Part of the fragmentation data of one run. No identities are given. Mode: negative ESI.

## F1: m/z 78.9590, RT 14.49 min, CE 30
78.959:999 / 64.006:16

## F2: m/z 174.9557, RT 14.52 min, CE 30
146.961:999 / 118.966:333 / 174.956:43

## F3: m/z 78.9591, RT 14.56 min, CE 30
78.959:999 / 64.007:22 / 62.964:8 / 77.014:8 / 65.065:7

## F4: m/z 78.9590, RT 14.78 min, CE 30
78.959:999 / 64.006:14

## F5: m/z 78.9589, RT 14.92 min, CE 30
78.959:999 / 64.007:14

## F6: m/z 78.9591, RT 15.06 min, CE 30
78.959:999 / 64.007:14

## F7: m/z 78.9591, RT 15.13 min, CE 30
78.959:999 / 64.006:24 / 65.952:8

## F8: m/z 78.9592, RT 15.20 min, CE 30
78.959:999 / 64.007:17

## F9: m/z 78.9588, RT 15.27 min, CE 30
78.959:999 / 64.007:15

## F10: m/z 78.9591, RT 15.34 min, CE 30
78.959:999 / 64.007:15

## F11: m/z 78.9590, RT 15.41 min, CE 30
78.959:999 / 64.007:16 / 67.066:8

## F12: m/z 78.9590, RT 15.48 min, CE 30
78.959:999 / 64.007:16

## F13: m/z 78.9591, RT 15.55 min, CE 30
78.959:999 / 64.007:21

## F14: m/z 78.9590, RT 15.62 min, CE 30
78.959:999 / 64.006:23 / 67.909:9

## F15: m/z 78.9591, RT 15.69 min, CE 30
78.959:999 / 64.006:19

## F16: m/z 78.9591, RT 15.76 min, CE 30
78.959:999 / 64.006:23 / 53.160:10 / 52.907:10

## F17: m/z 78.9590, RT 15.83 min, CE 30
78.959:999 / 64.007:18 / 72.884:12

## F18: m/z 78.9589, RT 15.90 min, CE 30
78.959:999 / 64.006:17

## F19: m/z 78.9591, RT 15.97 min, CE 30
78.959:999 / 64.006:16 / 62.689:10 / 75.944:10 / 75.975:9

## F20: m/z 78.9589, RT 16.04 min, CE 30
78.959:999 / 64.006:26 / 77.015:13

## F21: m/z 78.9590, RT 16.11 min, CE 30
78.959:999 / 64.006:22 / 77.014:11 / 67.466:11

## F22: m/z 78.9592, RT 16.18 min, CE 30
78.959:999 / 64.007:18 / 62.964:12 / 63.416:11

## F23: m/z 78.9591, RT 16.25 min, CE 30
78.959:999 / 64.007:21 / 52.431:11

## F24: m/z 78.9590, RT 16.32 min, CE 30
78.959:999 / 64.006:16 / 66.512:11 / 54.942:9 / 57.976:9

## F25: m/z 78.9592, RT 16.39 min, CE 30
78.959:999 / 64.006:16

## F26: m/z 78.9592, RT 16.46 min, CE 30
78.959:999 / 64.006:20 / 58.111:12 / 58.983:10

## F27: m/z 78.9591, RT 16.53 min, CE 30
78.959:999 / 64.006:25 / 68.949:11 / 74.144:10 / 55.968:9

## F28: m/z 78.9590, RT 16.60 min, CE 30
78.959:999 / 64.007:14

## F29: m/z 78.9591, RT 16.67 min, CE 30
78.959:999 / 64.006:19 / 71.720:11 / 66.014:10

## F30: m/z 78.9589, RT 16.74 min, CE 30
78.959:999 / 64.007:23 / 77.015:11

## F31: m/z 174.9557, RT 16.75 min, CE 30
146.961:999 / 118.966:357 / 174.955:40

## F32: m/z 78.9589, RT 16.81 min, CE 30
78.959:999 / 64.007:27 / 75.910:11

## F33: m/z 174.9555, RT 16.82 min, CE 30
146.961:999 / 118.966:355 / 174.955:52 / 154.992:27

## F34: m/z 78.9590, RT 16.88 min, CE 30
78.959:999 / 64.006:25 / 52.882:11 / 68.863:11

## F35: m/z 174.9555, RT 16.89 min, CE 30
146.960:999 / 118.965:330 / 174.955:37 / 154.992:25

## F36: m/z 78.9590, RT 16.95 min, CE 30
78.959:999 / 64.006:20 / 77.015:13 / 55.896:10

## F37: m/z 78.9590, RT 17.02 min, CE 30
78.959:999 / 64.007:23 / 55.909:10

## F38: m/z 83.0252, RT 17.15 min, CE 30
83.025:999 / 73.621:167 / 79.710:165 / 62.444:157 / 59.016:149 / 63.229:146

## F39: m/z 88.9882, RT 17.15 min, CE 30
62.480:999 / 79.663:955 / 65.430:870

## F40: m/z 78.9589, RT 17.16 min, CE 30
78.959:999 / 64.007:30 / 50.789:11

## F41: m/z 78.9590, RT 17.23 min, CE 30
78.959:999 / 64.006:30 / 74.643:13

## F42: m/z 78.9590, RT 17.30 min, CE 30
78.959:999 / 64.006:25 / 57.762:14 / 56.388:12 / 64.037:11 / 66.505:11
60.333:10

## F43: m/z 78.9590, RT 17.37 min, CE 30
78.959:999 / 64.007:18 / 58.993:11 / 72.935:11 / 57.378:11 / 56.119:10

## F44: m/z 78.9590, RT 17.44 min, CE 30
78.959:999 / 64.006:31 / 65.661:13 / 72.762:11 / 73.321:11 / 71.406:10
73.132:10 / 77.014:10

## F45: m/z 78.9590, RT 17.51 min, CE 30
78.959:999 / 64.007:35 / 77.015:16 / 51.937:12

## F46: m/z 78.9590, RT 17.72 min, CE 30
78.959:999 / 64.007:30

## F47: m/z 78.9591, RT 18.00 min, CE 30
78.959:999 / 64.007:20 / 70.838:14 / 64.031:11

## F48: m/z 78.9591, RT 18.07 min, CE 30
78.959:999 / 64.007:26 / 55.239:13

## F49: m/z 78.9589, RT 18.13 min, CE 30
78.959:999 / 64.007:25 / 77.014:12 / 77.344:11

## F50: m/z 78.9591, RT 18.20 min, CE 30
78.959:999 / 64.007:26 / 77.377:13 / 69.918:12 / 65.338:11

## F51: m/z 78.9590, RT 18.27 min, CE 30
78.959:999 / 64.007:38 / 65.595:13 / 72.816:13 / 58.806:11 / 51.701:11
59.531:11

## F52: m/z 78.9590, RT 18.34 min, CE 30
78.959:999 / 64.006:33 / 54.051:14 / 62.522:11

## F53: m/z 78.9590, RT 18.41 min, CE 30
78.959:999 / 64.007:30 / 69.923:12

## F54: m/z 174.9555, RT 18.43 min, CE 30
146.960:999 / 118.966:341 / 174.955:46 / 53.920:24 / 90.887:21

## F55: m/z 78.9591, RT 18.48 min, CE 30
78.959:999 / 64.007:31 / 50.936:12 / 72.495:12 / 62.721:11 / 55.262:10
71.880:10

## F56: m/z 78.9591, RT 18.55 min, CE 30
78.959:999 / 64.007:30 / 55.960:13 / 57.497:12

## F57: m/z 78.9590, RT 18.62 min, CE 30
78.959:999 / 64.007:28 / 62.157:13 / 67.865:12 / 56.112:12

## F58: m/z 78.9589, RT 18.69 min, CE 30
78.959:999 / 64.007:23 / 70.372:13 / 75.473:13 / 60.395:12

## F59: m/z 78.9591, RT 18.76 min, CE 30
78.959:999 / 64.006:35 / 71.408:14 / 55.506:12 / 55.917:12

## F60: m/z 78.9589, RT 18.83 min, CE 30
78.959:999 / 64.007:29 / 55.099:12

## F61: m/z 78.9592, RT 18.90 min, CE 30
78.959:999 / 64.006:15 / 75.283:13 / 53.905:13 / 67.904:12 / 67.921:12

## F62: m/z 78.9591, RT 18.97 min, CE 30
78.959:999 / 64.007:27 / 55.443:14 / 65.917:11

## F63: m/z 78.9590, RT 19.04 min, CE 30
78.959:999 / 64.006:28 / 57.431:14 / 73.327:13 / 67.364:13 / 67.681:12

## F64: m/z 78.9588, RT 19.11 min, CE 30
78.959:999 / 64.007:30

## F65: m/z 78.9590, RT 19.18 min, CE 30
78.959:999 / 64.007:29 / 67.797:15 / 54.158:14 / 56.714:12

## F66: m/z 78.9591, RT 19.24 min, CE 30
78.959:999 / 64.006:31 / 58.152:13 / 59.323:13 / 66.626:13

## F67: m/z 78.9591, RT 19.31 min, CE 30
78.959:999 / 64.006:23 / 65.210:13 / 67.123:13 / 50.093:12

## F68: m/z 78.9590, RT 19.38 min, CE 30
78.959:999 / 64.007:29 / 77.014:14 / 56.149:14

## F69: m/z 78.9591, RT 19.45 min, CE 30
78.959:999 / 64.007:19 / 52.360:12

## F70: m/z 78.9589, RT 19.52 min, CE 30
78.959:999 / 64.007:26 / 52.153:13 / 55.470:13 / 52.326:12

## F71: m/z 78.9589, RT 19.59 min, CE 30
78.959:999 / 64.007:26 / 65.302:20 / 70.711:14 / 56.254:14 / 62.591:13

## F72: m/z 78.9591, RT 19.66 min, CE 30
78.959:999 / 64.007:34 / 62.718:14 / 75.376:14 / 62.338:13 / 56.970:12
62.655:12

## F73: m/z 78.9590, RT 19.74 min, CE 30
78.959:999 / 64.007:26 / 52.737:11 / 56.998:11

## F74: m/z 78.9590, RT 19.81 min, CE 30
78.959:999 / 64.007:31 / 60.452:15 / 69.244:14 / 66.394:13 / 53.751:12

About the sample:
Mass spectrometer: Thermo Q Exactive HF hybrid Orbitrap
Run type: pooled QC
This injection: material: HEK cells; chromatography: HILIC; XBridge BEH Amide (100 x 2.1mm,2.5um)
Project: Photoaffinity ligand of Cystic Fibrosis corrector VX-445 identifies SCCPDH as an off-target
